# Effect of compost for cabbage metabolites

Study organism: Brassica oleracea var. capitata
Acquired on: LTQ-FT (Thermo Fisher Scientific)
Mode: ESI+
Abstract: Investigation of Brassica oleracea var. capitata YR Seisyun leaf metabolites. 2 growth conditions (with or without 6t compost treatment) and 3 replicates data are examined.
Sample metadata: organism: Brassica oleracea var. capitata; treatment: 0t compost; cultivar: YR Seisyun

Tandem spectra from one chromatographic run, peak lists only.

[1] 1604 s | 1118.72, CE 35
Mz 485.00 Int 66
Mz 681.16 Int 20
Mz 744.49 Int 100
Mz 956.28 Int 86
Mz 1100.33 Int 35

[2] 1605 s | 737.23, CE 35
Mz 207.16 Int 64
Mz 351.13 Int 32
Mz 355.12 Int 19
Mz 369.01 Int 100
Mz 385.16 Int 20
Mz 403.12 Int 16
Mz 421.08 Int 12
Mz 565.16 Int 28
Mz 575.08 Int 28
Mz 718.81 Int 16

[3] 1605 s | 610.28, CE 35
Mz 195.22 Int 12
Mz 365.30 Int 11
Mz 368.23 Int 12
Mz 397.26 Int 100
Mz 398.30 Int 29
Mz 436.19 Int 14
Mz 448.24 Int 91
Mz 449.31 Int 28
Mz 577.25 Int 21
Mz 578.37 Int 11

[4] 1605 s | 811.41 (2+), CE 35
Mz 666.07 Int 16
Mz 680.09 Int 66
Mz 680.93 Int 10
Mz 722.65 Int 17
Mz 736.33 Int 77
Mz 737.03 Int 100
Mz 788.12 Int 31
Mz 793.24 Int 12
Mz 1164.54 Int 24
Mz 1165.56 Int 14

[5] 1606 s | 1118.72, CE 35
Mz 341.23 Int 21
Mz 488.39 Int 100
Mz 630.17 Int 36
Mz 920.12 Int 71
Mz 1010.98 Int 90
Mz 1099.88 Int 35
Mz 1100.74 Int 78

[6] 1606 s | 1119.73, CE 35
Mz 540.73 Int 15
Mz 673.30 Int 11
Mz 692.95 Int 36
Mz 895.16 Int 20
Mz 921.14 Int 4
Mz 963.04 Int 10
Mz 1067.37 Int 11
Mz 1075.39 Int 20
Mz 1091.09 Int 100

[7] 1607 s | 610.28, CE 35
Mz 195.17 Int 15
Mz 365.20 Int 11
Mz 368.19 Int 10
Mz 397.26 Int 100
Mz 398.39 Int 26
Mz 436.22 Int 12
Mz 448.21 Int 94
Mz 449.23 Int 24
Mz 577.27 Int 23
Mz 578.29 Int 9

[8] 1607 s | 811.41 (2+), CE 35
Mz 666.12 Int 12
Mz 679.81 Int 27
Mz 680.46 Int 31
Mz 722.61 Int 13
Mz 736.57 Int 100
Mz 737.40 Int 17
Mz 787.90 Int 11
Mz 788.55 Int 13
Mz 1164.57 Int 16
Mz 1165.57 Int 10

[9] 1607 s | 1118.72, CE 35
Mz 450.26 Int 96
Mz 682.40 Int 100
Mz 955.95 Int 76
Mz 1034.78 Int 54
Mz 1070.38 Int 69

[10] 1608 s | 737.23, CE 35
Mz 207.20 Int 61
Mz 351.16 Int 35
Mz 369.03 Int 100
Mz 385.02 Int 27
Mz 403.22 Int 19
Mz 421.09 Int 24
Mz 547.26 Int 18
Mz 565.07 Int 21
Mz 700.92 Int 18
Mz 718.88 Int 20

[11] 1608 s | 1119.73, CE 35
Mz 796.58 Int 22
Mz 822.48 Int 15
Mz 828.51 Int 26
Mz 842.21 Int 13
Mz 952.84 Int 100
Mz 957.01 Int 4
Mz 962.68 Int 10
Mz 1008.83 Int 24
Mz 1102.12 Int 56

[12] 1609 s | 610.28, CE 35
Mz 195.11 Int 14
Mz 365.23 Int 10
Mz 368.28 Int 11
Mz 397.27 Int 98
Mz 398.30 Int 29
Mz 436.12 Int 13
Mz 448.21 Int 100
Mz 449.33 Int 28
Mz 577.23 Int 23
Mz 578.27 Int 10

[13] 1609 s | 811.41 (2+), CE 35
Mz 666.22 Int 14
Mz 679.79 Int 17
Mz 680.52 Int 38
Mz 723.06 Int 11
Mz 736.67 Int 100
Mz 737.44 Int 21
Mz 788.20 Int 18
Mz 1164.52 Int 12
Mz 1165.54 Int 16
Mz 1222.57 Int 8

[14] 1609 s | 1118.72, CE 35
Mz 811.08 Int 41
Mz 893.88 Int 46
Mz 920.24 Int 39
Mz 929.36 Int 24
Mz 967.14 Int 15
Mz 1016.28 Int 24
Mz 1060.81 Int 9
Mz 1091.44 Int 30
Mz 1099.98 Int 12
Mz 1100.64 Int 100

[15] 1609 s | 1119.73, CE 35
Mz 683.66 Int 100
Mz 714.82 Int 38
Mz 768.67 Int 60
Mz 832.10 Int 24
Mz 894.46 Int 59
Mz 957.37 Int 33
Mz 988.73 Int 19
Mz 1008.54 Int 25
Mz 1075.83 Int 40
Mz 1091.01 Int 70

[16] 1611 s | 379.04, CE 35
Mz 309.99 Int 31
Mz 310.98 Int 100

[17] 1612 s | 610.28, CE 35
Mz 195.10 Int 14
Mz 365.26 Int 11
Mz 368.13 Int 11
Mz 397.25 Int 94
Mz 398.23 Int 26
Mz 436.15 Int 13
Mz 448.24 Int 100
Mz 449.20 Int 24
Mz 577.31 Int 21
Mz 578.32 Int 8

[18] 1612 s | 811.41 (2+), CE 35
Mz 666.11 Int 12
Mz 679.79 Int 16
Mz 680.53 Int 47
Mz 722.77 Int 15
Mz 736.47 Int 53
Mz 737.15 Int 100
Mz 788.29 Int 22
Mz 1065.66 Int 9
Mz 1164.60 Int 15
Mz 1165.58 Int 16

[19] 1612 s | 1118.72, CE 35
Mz 668.23 Int 15
Mz 794.57 Int 16
Mz 864.34 Int 16
Mz 1002.65 Int 27
Mz 1004.54 Int 20
Mz 1038.53 Int 15
Mz 1057.41 Int 12
Mz 1065.68 Int 100
Mz 1091.85 Int 13
Mz 1100.11 Int 24

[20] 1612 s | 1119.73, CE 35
Mz 626.61 Int 35
Mz 722.43 Int 33
Mz 875.53 Int 9
Mz 911.41 Int 100
Mz 912.47 Int 42
Mz 964.06 Int 11

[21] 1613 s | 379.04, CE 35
Mz 309.99 Int 29
Mz 311.00 Int 100

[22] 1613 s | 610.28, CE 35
Mz 195.08 Int 15
Mz 365.26 Int 12
Mz 368.25 Int 11
Mz 397.26 Int 97
Mz 398.29 Int 22
Mz 436.18 Int 14
Mz 448.20 Int 100
Mz 449.34 Int 24
Mz 577.25 Int 24
Mz 578.35 Int 10

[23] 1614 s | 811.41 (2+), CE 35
Mz 666.02 Int 19
Mz 680.08 Int 73
Mz 681.01 Int 14
Mz 722.70 Int 16
Mz 736.34 Int 74
Mz 737.02 Int 100
Mz 788.11 Int 27
Mz 1164.63 Int 21
Mz 1165.57 Int 17
Mz 1221.54 Int 11

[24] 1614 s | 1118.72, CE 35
Mz 813.61 Int 100
Mz 826.56 Int 58
Mz 956.07 Int 80

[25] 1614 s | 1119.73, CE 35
Mz 482.89 Int 53
Mz 837.82 Int 80
Mz 847.37 Int 48
Mz 864.39 Int 27
Mz 877.16 Int 51
Mz 895.37 Int 33
Mz 907.15 Int 30
Mz 1061.72 Int 52
Mz 1073.17 Int 39
Mz 1101.33 Int 100

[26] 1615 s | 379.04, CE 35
Mz 309.99 Int 34
Mz 310.94 Int 100

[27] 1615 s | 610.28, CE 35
Mz 195.08 Int 15
Mz 365.24 Int 10
Mz 368.15 Int 12
Mz 397.21 Int 97
Mz 398.23 Int 25
Mz 436.11 Int 13
Mz 448.21 Int 100
Mz 449.20 Int 22
Mz 577.30 Int 23
Mz 578.27 Int 9

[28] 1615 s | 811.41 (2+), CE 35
Mz 666.13 Int 15
Mz 679.79 Int 24
Mz 680.52 Int 28
Mz 722.71 Int 13
Mz 736.61 Int 100
Mz 737.37 Int 15
Mz 788.13 Int 16
Mz 793.57 Int 9
Mz 1164.60 Int 17
Mz 1165.62 Int 10

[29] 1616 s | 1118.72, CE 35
Mz 410.98 Int 39
Mz 518.33 Int 49
Mz 558.28 Int 15
Mz 760.39 Int 14
Mz 851.14 Int 23
Mz 867.83 Int 15
Mz 944.79 Int 56
Mz 1100.51 Int 100

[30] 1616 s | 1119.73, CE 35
Mz 469.48 Int 58
Mz 589.28 Int 14
Mz 750.53 Int 20
Mz 768.69 Int 18
Mz 792.31 Int 21
Mz 828.22 Int 18
Mz 957.56 Int 100
Mz 972.74 Int 13
Mz 1062.53 Int 9
Mz 1083.08 Int 18

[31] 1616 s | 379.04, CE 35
Mz 310.01 Int 32
Mz 310.97 Int 100

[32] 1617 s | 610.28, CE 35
Mz 195.11 Int 14
Mz 365.25 Int 11
Mz 368.15 Int 11
Mz 397.21 Int 100
Mz 398.27 Int 23
Mz 436.21 Int 12
Mz 448.22 Int 96
Mz 449.20 Int 22
Mz 577.31 Int 24
Mz 578.31 Int 7

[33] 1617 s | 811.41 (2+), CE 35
Mz 666.48 Int 9
Mz 680.07 Int 47
Mz 681.03 Int 9
Mz 722.62 Int 12
Mz 736.59 Int 100
Mz 737.50 Int 20
Mz 787.81 Int 10
Mz 788.57 Int 13
Mz 1164.51 Int 14
Mz 1165.54 Int 11

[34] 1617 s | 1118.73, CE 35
Mz 385.00 Int 44
Mz 632.67 Int 26
Mz 851.14 Int 16
Mz 873.56 Int 13
Mz 875.95 Int 16
Mz 956.22 Int 13
Mz 1077.87 Int 100
Mz 1086.74 Int 27

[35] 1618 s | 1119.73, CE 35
Mz 607.21 Int 6
Mz 669.80 Int 19
Mz 730.23 Int 21
Mz 795.16 Int 49
Mz 987.18 Int 8
Mz 1075.60 Int 32
Mz 1100.82 Int 100
Mz 1102.01 Int 15

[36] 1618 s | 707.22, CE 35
Mz 207.12 Int 100
Mz 325.07 Int 10
Mz 351.15 Int 27
Mz 355.11 Int 9
Mz 368.54 Int 10
Mz 369.20 Int 42
Mz 544.67 Int 19
Mz 545.42 Int 7
Mz 670.99 Int 9
Mz 688.86 Int 10

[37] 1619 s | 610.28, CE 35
Mz 195.13 Int 14
Mz 236.25 Int 9
Mz 365.23 Int 13
Mz 368.21 Int 12
Mz 397.25 Int 100
Mz 398.29 Int 27
Mz 436.11 Int 13
Mz 448.20 Int 94
Mz 449.32 Int 25
Mz 577.25 Int 22

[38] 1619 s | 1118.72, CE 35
Mz 649.06 Int 11
Mz 826.50 Int 100
Mz 893.08 Int 26
Mz 935.56 Int 13
Mz 956.34 Int 66
Mz 1082.20 Int 28
Mz 1090.08 Int 28
Mz 1091.68 Int 23
Mz 1100.05 Int 47

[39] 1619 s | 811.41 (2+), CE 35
Mz 666.15 Int 15
Mz 680.12 Int 54
Mz 680.98 Int 12
Mz 722.64 Int 14
Mz 736.64 Int 100
Mz 737.47 Int 22
Mz 787.81 Int 10
Mz 788.56 Int 14
Mz 1164.50 Int 16
Mz 1165.53 Int 12

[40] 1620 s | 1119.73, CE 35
Mz 362.82 Int 19
Mz 619.22 Int 21
Mz 667.30 Int 71
Mz 723.56 Int 48
Mz 811.02 Int 100
Mz 830.35 Int 36
Mz 895.19 Int 65
Mz 913.60 Int 24
Mz 1006.35 Int 34
Mz 1092.00 Int 51

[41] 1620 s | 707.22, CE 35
Mz 207.13 Int 100
Mz 341.09 Int 7
Mz 351.15 Int 32
Mz 355.11 Int 14
Mz 369.12 Int 64
Mz 421.02 Int 8
Mz 545.11 Int 20
Mz 595.40 Int 33
Mz 671.21 Int 8
Mz 688.61 Int 11

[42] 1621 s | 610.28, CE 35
Mz 195.13 Int 16
Mz 365.17 Int 13
Mz 368.17 Int 11
Mz 397.28 Int 100
Mz 398.37 Int 30
Mz 436.06 Int 15
Mz 448.20 Int 98
Mz 449.19 Int 29
Mz 577.29 Int 24
Mz 578.33 Int 13

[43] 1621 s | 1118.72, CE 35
Mz 675.28 Int 24
Mz 998.86 Int 100
Mz 1013.00 Int 43
Mz 1046.66 Int 52
Mz 1091.79 Int 56

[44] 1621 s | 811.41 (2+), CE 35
Mz 666.14 Int 13
Mz 680.19 Int 57
Mz 722.72 Int 14
Mz 736.63 Int 100
Mz 737.48 Int 20
Mz 787.78 Int 10
Mz 788.53 Int 16
Mz 1065.57 Int 8
Mz 1164.54 Int 16
Mz 1165.54 Int 14

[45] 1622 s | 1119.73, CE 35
Mz 701.03 Int 75
Mz 761.11 Int 36
Mz 792.60 Int 80
Mz 810.46 Int 41
Mz 811.31 Int 38
Mz 939.29 Int 63
Mz 964.33 Int 64
Mz 973.21 Int 53
Mz 978.43 Int 32
Mz 1100.62 Int 100

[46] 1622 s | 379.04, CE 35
Mz 310.01 Int 33
Mz 310.98 Int 100

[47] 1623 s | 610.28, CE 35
Mz 195.07 Int 14
Mz 365.28 Int 12
Mz 368.26 Int 10
Mz 397.27 Int 95
Mz 398.31 Int 39
Mz 436.19 Int 12
Mz 448.26 Int 100
Mz 449.22 Int 38
Mz 577.30 Int 18
Mz 578.31 Int 13

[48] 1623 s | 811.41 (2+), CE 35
Mz 666.12 Int 9
Mz 679.81 Int 23
Mz 680.49 Int 27
Mz 723.11 Int 8
Mz 736.59 Int 100
Mz 737.64 Int 12
Mz 787.85 Int 10
Mz 788.58 Int 12
Mz 1164.53 Int 14
Mz 1165.54 Int 10

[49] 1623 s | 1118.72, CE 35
Mz 598.29 Int 56
Mz 843.05 Int 52
Mz 894.29 Int 40
Mz 906.43 Int 100
Mz 937.95 Int 64
Mz 956.06 Int 31
Mz 1020.38 Int 54
Mz 1061.29 Int 31
Mz 1089.19 Int 32
Mz 1101.04 Int 30

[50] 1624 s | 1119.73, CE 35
Mz 426.06 Int 15
Mz 538.29 Int 23
Mz 609.32 Int 41
Mz 716.02 Int 34
Mz 743.43 Int 100
Mz 925.25 Int 14
Mz 939.28 Int 13
Mz 1050.46 Int 81
Mz 1101.43 Int 15

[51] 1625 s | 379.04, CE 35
Mz 309.99 Int 34
Mz 310.96 Int 100

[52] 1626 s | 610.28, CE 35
Mz 195.10 Int 14
Mz 365.24 Int 12
Mz 368.22 Int 11
Mz 397.23 Int 96
Mz 398.25 Int 26
Mz 436.15 Int 14
Mz 448.25 Int 100
Mz 449.26 Int 22
Mz 577.28 Int 22
Mz 578.38 Int 9

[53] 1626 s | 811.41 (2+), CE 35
Mz 666.12 Int 12
Mz 680.20 Int 53
Mz 681.10 Int 11
Mz 722.75 Int 12
Mz 736.68 Int 100
Mz 737.40 Int 25
Mz 788.25 Int 15
Mz 788.98 Int 8
Mz 1164.58 Int 13
Mz 1165.67 Int 15

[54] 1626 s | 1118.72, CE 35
Mz 554.34 Int 15
Mz 665.39 Int 12
Mz 776.68 Int 76
Mz 830.72 Int 14
Mz 909.73 Int 32
Mz 956.38 Int 14
Mz 959.94 Int 29
Mz 967.60 Int 33
Mz 1082.71 Int 100
Mz 1090.39 Int 46

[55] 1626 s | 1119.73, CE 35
Mz 631.64 Int 17
Mz 811.80 Int 28
Mz 884.61 Int 3
Mz 897.80 Int 100
Mz 957.48 Int 8
Mz 973.31 Int 4
Mz 994.82 Int 11
Mz 1083.43 Int 45
Mz 1098.33 Int 9
Mz 1101.90 Int 20

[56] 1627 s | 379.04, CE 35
Mz 310.04 Int 42
Mz 310.98 Int 100

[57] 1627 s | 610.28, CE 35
Mz 195.14 Int 17
Mz 365.25 Int 12
Mz 368.12 Int 11
Mz 397.21 Int 100
Mz 398.21 Int 27
Mz 436.21 Int 13
Mz 448.22 Int 97
Mz 449.20 Int 27
Mz 577.34 Int 21
Mz 578.37 Int 10

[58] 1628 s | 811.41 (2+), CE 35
Mz 666.18 Int 12
Mz 680.20 Int 54
Mz 722.70 Int 11
Mz 736.62 Int 100
Mz 737.41 Int 18
Mz 787.75 Int 7
Mz 788.37 Int 13
Mz 793.46 Int 11
Mz 1164.57 Int 15
Mz 1165.60 Int 10

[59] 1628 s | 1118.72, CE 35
Mz 359.16 Int 37
Mz 682.60 Int 51
Mz 718.09 Int 22
Mz 826.11 Int 10
Mz 906.45 Int 16
Mz 955.98 Int 98
Mz 956.65 Int 22
Mz 1045.78 Int 100
Mz 1091.64 Int 18
Mz 1100.17 Int 100

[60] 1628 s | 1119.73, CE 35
Mz 615.41 Int 24
Mz 908.20 Int 11
Mz 913.75 Int 12
Mz 1091.62 Int 21
Mz 1093.40 Int 22
Mz 1099.83 Int 28
Mz 1100.98 Int 24
Mz 1102.07 Int 100
Mz 1102.99 Int 35

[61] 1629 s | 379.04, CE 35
Mz 309.94 Int 31
Mz 310.95 Int 100

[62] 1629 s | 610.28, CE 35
Mz 195.13 Int 15
Mz 365.23 Int 12
Mz 368.22 Int 11
Mz 397.28 Int 100
Mz 398.31 Int 24
Mz 436.13 Int 14
Mz 448.25 Int 96
Mz 449.31 Int 23
Mz 577.25 Int 21
Mz 578.36 Int 8

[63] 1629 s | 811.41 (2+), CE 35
Mz 665.82 Int 11
Mz 666.67 Int 10
Mz 680.09 Int 48
Mz 681.03 Int 11
Mz 736.65 Int 100
Mz 737.45 Int 23
Mz 788.50 Int 13
Mz 793.16 Int 11
Mz 1164.52 Int 17
Mz 1165.57 Int 11

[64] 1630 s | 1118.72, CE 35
Mz 555.43 Int 16
Mz 760.02 Int 100
Mz 892.39 Int 75
Mz 952.64 Int 98
Mz 956.27 Int 18
Mz 1018.44 Int 48
Mz 1093.08 Int 76
Mz 1100.49 Int 39

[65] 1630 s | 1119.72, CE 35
Mz 458.20 Int 7
Mz 537.36 Int 21
Mz 663.32 Int 12
Mz 792.91 Int 12
Mz 836.96 Int 100
Mz 988.18 Int 14
Mz 1084.61 Int 24
Mz 1087.08 Int 8
Mz 1091.53 Int 18
Mz 1101.36 Int 41

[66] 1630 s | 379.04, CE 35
Mz 310.01 Int 32
Mz 310.97 Int 100

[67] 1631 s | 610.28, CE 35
Mz 195.22 Int 15
Mz 365.22 Int 11
Mz 368.19 Int 11
Mz 397.28 Int 100
Mz 398.27 Int 22
Mz 436.11 Int 15
Mz 448.24 Int 94
Mz 449.24 Int 24
Mz 577.28 Int 25
Mz 578.30 Int 8

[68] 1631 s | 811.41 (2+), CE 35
Mz 666.52 Int 11
Mz 680.10 Int 53
Mz 681.02 Int 11
Mz 722.75 Int 11
Mz 736.68 Int 100
Mz 737.47 Int 29
Mz 788.52 Int 16
Mz 1065.46 Int 8
Mz 1164.50 Int 13
Mz 1165.55 Int 13

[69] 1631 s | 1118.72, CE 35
Mz 457.00 Int 58
Mz 724.39 Int 56
Mz 794.64 Int 59
Mz 868.29 Int 64
Mz 894.45 Int 21
Mz 895.63 Int 35
Mz 956.29 Int 32
Mz 1006.03 Int 65
Mz 1101.71 Int 100

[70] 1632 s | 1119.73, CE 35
Mz 527.16 Int 31
Mz 828.20 Int 24
Mz 957.21 Int 9
Mz 962.56 Int 69
Mz 994.48 Int 11
Mz 999.32 Int 22
Mz 1004.78 Int 100
Mz 1057.42 Int 15
Mz 1069.43 Int 15

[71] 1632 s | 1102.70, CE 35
Mz 485.17 Int 23
Mz 486.23 Int 19
Mz 647.28 Int 38
Mz 648.31 Int 19
Mz 665.23 Int 100
Mz 666.26 Int 54
Mz 892.41 Int 16
Mz 1044.32 Int 18
Mz 1083.58 Int 21
Mz 1084.59 Int 30

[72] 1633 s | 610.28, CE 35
Mz 195.12 Int 14
Mz 365.24 Int 12
Mz 368.18 Int 11
Mz 397.24 Int 98
Mz 398.23 Int 26
Mz 436.16 Int 14
Mz 448.22 Int 100
Mz 449.30 Int 25
Mz 577.30 Int 23
Mz 578.36 Int 7

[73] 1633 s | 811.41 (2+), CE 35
Mz 666.12 Int 16
Mz 680.09 Int 50
Mz 681.06 Int 10
Mz 723.05 Int 9
Mz 736.56 Int 100
Mz 737.50 Int 19
Mz 788.19 Int 18
Mz 1065.41 Int 8
Mz 1164.53 Int 15
Mz 1165.54 Int 11

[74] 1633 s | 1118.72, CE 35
Mz 666.45 Int 21
Mz 827.22 Int 18
Mz 1046.65 Int 44
Mz 1060.49 Int 25
Mz 1086.56 Int 100
Mz 1089.19 Int 18

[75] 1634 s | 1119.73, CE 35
Mz 356.91 Int 50
Mz 701.48 Int 11
Mz 741.57 Int 76
Mz 776.41 Int 50
Mz 810.77 Int 80
Mz 851.17 Int 40
Mz 852.57 Int 13
Mz 1038.72 Int 40
Mz 1101.38 Int 100

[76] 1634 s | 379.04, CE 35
Mz 309.99 Int 30
Mz 310.99 Int 100

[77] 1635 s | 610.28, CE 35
Mz 195.11 Int 15
Mz 365.18 Int 13
Mz 368.22 Int 11
Mz 397.25 Int 100
Mz 398.28 Int 28
Mz 436.09 Int 14
Mz 448.26 Int 96
Mz 449.25 Int 25
Mz 577.27 Int 23
Mz 578.28 Int 9

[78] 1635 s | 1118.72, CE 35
Mz 397.18 Int 68
Mz 567.55 Int 54
Mz 718.05 Int 36
Mz 744.28 Int 54
Mz 838.96 Int 36
Mz 973.17 Int 75
Mz 1016.40 Int 56
Mz 1045.37 Int 100
Mz 1088.98 Int 78
Mz 1092.51 Int 57

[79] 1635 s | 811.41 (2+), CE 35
Mz 666.12 Int 11
Mz 680.09 Int 46
Mz 681.00 Int 12
Mz 722.66 Int 14
Mz 736.62 Int 100
Mz 737.47 Int 22
Mz 788.14 Int 20
Mz 793.54 Int 10
Mz 1164.56 Int 16
Mz 1165.60 Int 11

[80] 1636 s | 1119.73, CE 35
Mz 683.34 Int 100
Mz 812.24 Int 85
Mz 939.27 Int 33
Mz 953.98 Int 42
Mz 957.36 Int 27
Mz 1008.49 Int 23
Mz 1081.15 Int 86
Mz 1083.13 Int 54

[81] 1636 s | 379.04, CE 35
Mz 310.00 Int 31
Mz 310.97 Int 100

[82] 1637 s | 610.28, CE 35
Mz 195.12 Int 16
Mz 365.20 Int 12
Mz 368.13 Int 14
Mz 397.22 Int 100
Mz 398.28 Int 42
Mz 436.10 Int 13
Mz 448.20 Int 100
Mz 449.24 Int 35
Mz 577.25 Int 20
Mz 578.29 Int 13

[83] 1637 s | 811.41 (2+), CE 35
Mz 666.54 Int 9
Mz 679.84 Int 25
Mz 680.48 Int 34
Mz 722.73 Int 13
Mz 736.65 Int 100
Mz 737.56 Int 22
Mz 788.14 Int 19
Mz 793.52 Int 12
Mz 1164.63 Int 15
Mz 1165.57 Int 12

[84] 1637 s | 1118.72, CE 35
Mz 487.24 Int 12
Mz 509.41 Int 6
Mz 608.54 Int 11
Mz 631.42 Int 20
Mz 880.72 Int 18
Mz 956.12 Int 35
Mz 961.81 Int 14
Mz 1000.83 Int 23
Mz 1067.76 Int 100
Mz 1084.79 Int 11

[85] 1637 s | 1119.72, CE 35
Mz 453.66 Int 49
Mz 737.10 Int 90
Mz 877.53 Int 35
Mz 974.61 Int 60
Mz 1009.83 Int 60
Mz 1066.81 Int 100

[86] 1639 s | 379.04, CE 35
Mz 310.03 Int 36
Mz 310.98 Int 100

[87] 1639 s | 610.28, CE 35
Mz 195.10 Int 15
Mz 365.24 Int 12
Mz 368.22 Int 11
Mz 397.26 Int 98
Mz 398.30 Int 26
Mz 436.09 Int 15
Mz 448.22 Int 100
Mz 449.21 Int 27
Mz 577.25 Int 22
Mz 578.34 Int 9

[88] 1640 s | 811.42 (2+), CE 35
Mz 666.10 Int 14
Mz 680.06 Int 51
Mz 681.02 Int 10
Mz 722.61 Int 11
Mz 736.58 Int 100
Mz 737.45 Int 19
Mz 788.12 Int 19
Mz 1065.50 Int 7
Mz 1164.57 Int 18
Mz 1165.59 Int 11

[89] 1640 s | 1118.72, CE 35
Mz 682.45 Int 36
Mz 688.41 Int 19
Mz 760.76 Int 100
Mz 937.14 Int 5
Mz 938.57 Int 9
Mz 1024.98 Int 15
Mz 1072.73 Int 14
Mz 1075.67 Int 48
Mz 1090.77 Int 91
Mz 1100.85 Int 31

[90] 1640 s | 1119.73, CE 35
Mz 524.78 Int 11
Mz 785.48 Int 54
Mz 957.54 Int 54
Mz 977.99 Int 78
Mz 1011.20 Int 14
Mz 1054.94 Int 25
Mz 1067.82 Int 100
Mz 1083.79 Int 15
Mz 1091.38 Int 11
Mz 1101.03 Int 19

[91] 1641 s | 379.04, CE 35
Mz 310.14 Int 43
Mz 311.00 Int 100

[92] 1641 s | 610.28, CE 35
Mz 195.10 Int 15
Mz 365.22 Int 11
Mz 368.23 Int 11
Mz 397.18 Int 98
Mz 398.27 Int 27
Mz 436.22 Int 16
Mz 448.19 Int 100
Mz 449.22 Int 28
Mz 577.30 Int 20
Mz 578.30 Int 10

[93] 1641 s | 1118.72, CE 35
Mz 793.82 Int 84
Mz 837.51 Int 100
Mz 871.08 Int 48
Mz 1002.83 Int 24
Mz 1006.46 Int 44
Mz 1100.47 Int 48

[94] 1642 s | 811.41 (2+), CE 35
Mz 666.60 Int 7
Mz 680.14 Int 46
Mz 681.03 Int 10
Mz 723.09 Int 10
Mz 736.66 Int 100
Mz 737.49 Int 15
Mz 788.15 Int 21
Mz 1065.52 Int 7
Mz 1164.57 Int 13
Mz 1165.57 Int 11

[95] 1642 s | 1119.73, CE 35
Mz 696.53 Int 22
Mz 817.60 Int 74
Mz 845.10 Int 18
Mz 857.39 Int 32
Mz 877.39 Int 28
Mz 939.51 Int 36
Mz 957.40 Int 53
Mz 1089.75 Int 41
Mz 1092.10 Int 39
Mz 1095.08 Int 100

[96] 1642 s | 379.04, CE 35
Mz 309.92 Int 30
Mz 310.92 Int 100

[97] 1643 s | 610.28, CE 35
Mz 195.11 Int 18
Mz 365.22 Int 13
Mz 368.21 Int 8
Mz 397.24 Int 100
Mz 398.23 Int 29
Mz 436.15 Int 16
Mz 448.19 Int 100
Mz 449.30 Int 29
Mz 577.29 Int 23
Mz 578.29 Int 10

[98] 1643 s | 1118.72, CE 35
Mz 654.66 Int 77
Mz 890.62 Int 58
Mz 1007.83 Int 99
Mz 1021.06 Int 100
Mz 1059.40 Int 53
Mz 1100.03 Int 51

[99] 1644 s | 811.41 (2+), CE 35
Mz 666.06 Int 12
Mz 680.13 Int 54
Mz 681.05 Int 9
Mz 722.67 Int 16
Mz 736.62 Int 100
Mz 737.57 Int 16
Mz 788.21 Int 19
Mz 1065.52 Int 10
Mz 1164.50 Int 14
Mz 1165.54 Int 12

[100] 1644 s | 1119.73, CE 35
Mz 620.30 Int 42
Mz 722.16 Int 34
Mz 737.08 Int 39
Mz 762.42 Int 29
Mz 787.94 Int 58
Mz 866.44 Int 48
Mz 1005.24 Int 74
Mz 1057.34 Int 100
Mz 1069.25 Int 38
Mz 1087.33 Int 88

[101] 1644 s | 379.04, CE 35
Mz 309.99 Int 29
Mz 310.99 Int 100

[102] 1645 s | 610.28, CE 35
Mz 195.14 Int 12
Mz 365.24 Int 12
Mz 368.21 Int 12
Mz 397.23 Int 100
Mz 398.23 Int 27
Mz 436.12 Int 12
Mz 448.21 Int 98
Mz 449.22 Int 24
Mz 577.32 Int 22
Mz 578.30 Int 10

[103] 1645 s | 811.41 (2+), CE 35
Mz 665.87 Int 7
Mz 679.82 Int 22
Mz 680.51 Int 38
Mz 722.70 Int 11
Mz 736.67 Int 100
Mz 737.54 Int 17
Mz 788.13 Int 20
Mz 793.22 Int 8
Mz 1164.58 Int 14
Mz 1165.56 Int 12

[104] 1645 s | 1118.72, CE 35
Mz 393.11 Int 17
Mz 487.34 Int 49
Mz 655.80 Int 12
Mz 675.14 Int 34
Mz 855.32 Int 19
Mz 938.38 Int 15
Mz 962.96 Int 9
Mz 998.80 Int 22
Mz 1042.64 Int 33
Mz 1055.05 Int 100

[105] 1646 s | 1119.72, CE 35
Mz 836.44 Int 92
Mz 877.08 Int 18
Mz 957.60 Int 100
Mz 962.77 Int 40
Mz 993.07 Int 70
Mz 1006.64 Int 50
Mz 1048.07 Int 73
Mz 1061.90 Int 17
Mz 1073.64 Int 87
Mz 1100.17 Int 83

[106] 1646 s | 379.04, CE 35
Mz 309.99 Int 31
Mz 310.95 Int 100

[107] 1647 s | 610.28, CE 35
Mz 195.04 Int 14
Mz 365.24 Int 10
Mz 368.22 Int 11
Mz 397.22 Int 93
Mz 398.24 Int 27
Mz 436.21 Int 12
Mz 448.22 Int 100
Mz 449.21 Int 26
Mz 577.30 Int 23
Mz 578.33 Int 9

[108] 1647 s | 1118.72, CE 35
Mz 686.72 Int 30
Mz 809.36 Int 100
Mz 953.42 Int 55
Mz 955.76 Int 49
Mz 956.54 Int 88
Mz 1033.66 Int 100
Mz 1082.10 Int 29

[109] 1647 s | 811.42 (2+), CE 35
Mz 666.16 Int 11
Mz 679.82 Int 22
Mz 680.52 Int 32
Mz 722.73 Int 12
Mz 736.68 Int 100
Mz 737.50 Int 16
Mz 788.12 Int 16
Mz 788.99 Int 6
Mz 1164.54 Int 13
Mz 1165.54 Int 12

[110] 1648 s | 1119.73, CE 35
Mz 361.34 Int 29
Mz 1007.78 Int 52
Mz 1031.65 Int 100

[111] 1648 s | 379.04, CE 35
Mz 309.99 Int 30
Mz 310.95 Int 100

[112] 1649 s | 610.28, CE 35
Mz 195.07 Int 15
Mz 365.22 Int 12
Mz 368.19 Int 11
Mz 397.23 Int 100
Mz 398.21 Int 28
Mz 436.13 Int 14
Mz 448.22 Int 94
Mz 449.27 Int 31
Mz 577.32 Int 25
Mz 578.35 Int 8

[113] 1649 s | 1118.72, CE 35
Mz 667.44 Int 23
Mz 713.20 Int 10
Mz 730.49 Int 32
Mz 750.26 Int 29
Mz 922.93 Int 31
Mz 956.38 Int 100
Mz 1089.15 Int 35
Mz 1100.16 Int 85

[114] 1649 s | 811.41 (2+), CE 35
Mz 666.52 Int 8
Mz 680.11 Int 47
Mz 680.96 Int 11
Mz 722.62 Int 9
Mz 736.61 Int 100
Mz 737.57 Int 20
Mz 788.12 Int 17
Mz 1065.53 Int 7
Mz 1164.60 Int 14
Mz 1165.56 Int 11

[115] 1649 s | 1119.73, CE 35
Mz 669.34 Int 43
Mz 795.22 Int 36
Mz 836.81 Int 88
Mz 872.46 Int 24
Mz 957.24 Int 100
Mz 962.84 Int 27
Mz 1044.25 Int 24
Mz 1101.21 Int 64
Mz 1110.16 Int 20

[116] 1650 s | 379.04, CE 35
Mz 309.98 Int 29
Mz 310.95 Int 100

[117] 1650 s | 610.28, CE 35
Mz 195.16 Int 16
Mz 365.23 Int 12
Mz 368.24 Int 9
Mz 397.25 Int 100
Mz 398.23 Int 44
Mz 436.01 Int 18
Mz 448.21 Int 96
Mz 449.23 Int 42
Mz 577.21 Int 23
Mz 578.27 Int 12

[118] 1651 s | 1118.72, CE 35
Mz 705.58 Int 78
Mz 746.28 Int 23
Mz 892.00 Int 92
Mz 1056.79 Int 100
Mz 1090.84 Int 89
Mz 1100.00 Int 63
